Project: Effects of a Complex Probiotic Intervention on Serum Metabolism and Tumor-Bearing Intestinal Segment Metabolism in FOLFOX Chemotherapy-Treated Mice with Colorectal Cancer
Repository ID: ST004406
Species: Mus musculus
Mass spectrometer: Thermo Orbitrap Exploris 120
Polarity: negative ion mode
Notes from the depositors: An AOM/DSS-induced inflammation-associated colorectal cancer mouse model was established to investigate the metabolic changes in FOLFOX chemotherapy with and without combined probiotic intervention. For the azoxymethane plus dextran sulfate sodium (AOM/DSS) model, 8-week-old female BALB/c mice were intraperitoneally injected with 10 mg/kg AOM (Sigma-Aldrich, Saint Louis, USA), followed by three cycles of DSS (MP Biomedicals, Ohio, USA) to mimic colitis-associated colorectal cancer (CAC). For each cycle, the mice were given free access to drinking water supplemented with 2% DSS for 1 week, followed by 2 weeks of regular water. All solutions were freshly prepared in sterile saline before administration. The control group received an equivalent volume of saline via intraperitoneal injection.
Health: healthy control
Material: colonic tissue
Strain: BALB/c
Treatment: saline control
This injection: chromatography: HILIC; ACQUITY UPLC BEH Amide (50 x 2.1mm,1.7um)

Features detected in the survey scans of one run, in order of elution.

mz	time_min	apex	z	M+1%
600.313	1.84	6.8e5	1	44
205.028	1.84	6.7e5	-	-
97.176	1.84	6.3e5	-	-
695.342	1.84	5.6e5	-	-
119.034	1.84	4.9e5	-	-
626.293	1.84	3.2e5	-	-
223.012	1.84	2.6e5	-	-
215.018	1.84	2.5e5	-	-
346.044	1.84	2.0e5	-	-
192.029	1.84	1.5e5	-	-
863.560	1.85	1.5e6	1	55
275.008	1.85	1.5e6	-	-
330.023	1.85	1.2e6	-	-
871.556	1.85	1.1e6	1	52
534.258	1.85	8.2e5	-	-
895.552	1.85	7.3e5	-	-
250.057	1.85	6.9e5	-	-
367.098	1.85	5.8e5	-	-
510.318	1.85	5.8e5	-	-
236.041	1.85	5.8e5	-	-
120.969	1.85	5.6e5	-	-
488.089	1.85	5.6e5	-	-
290.018	1.85	3.6e5	-	-
180.077	1.85	3.6e5	-	-
421.192	1.85	3.4e5	-	-
349.098	1.85	3.3e5	-	-
476.276	1.85	3.2e5	-	-
255.046	1.85	3.1e5	-	-
345.034	1.85	2.7e5	-	-
255.067	1.85	2.7e5	-	-
194.045	1.85	2.1e5	-	-
78.959	1.85	1.8e5	-	-
276.036	1.85	1.7e5	-	-
358.197	1.85	1.7e5	-	-
473.115	1.86	2.2e6	-	-
321.049	1.86	2.0e6	-	-
859.554	1.86	1.9e6	1	41
833.515	1.86	1.6e6	-	-
786.526	1.86	1.6e6	1	42
224.067	1.86	1.4e6	-	-
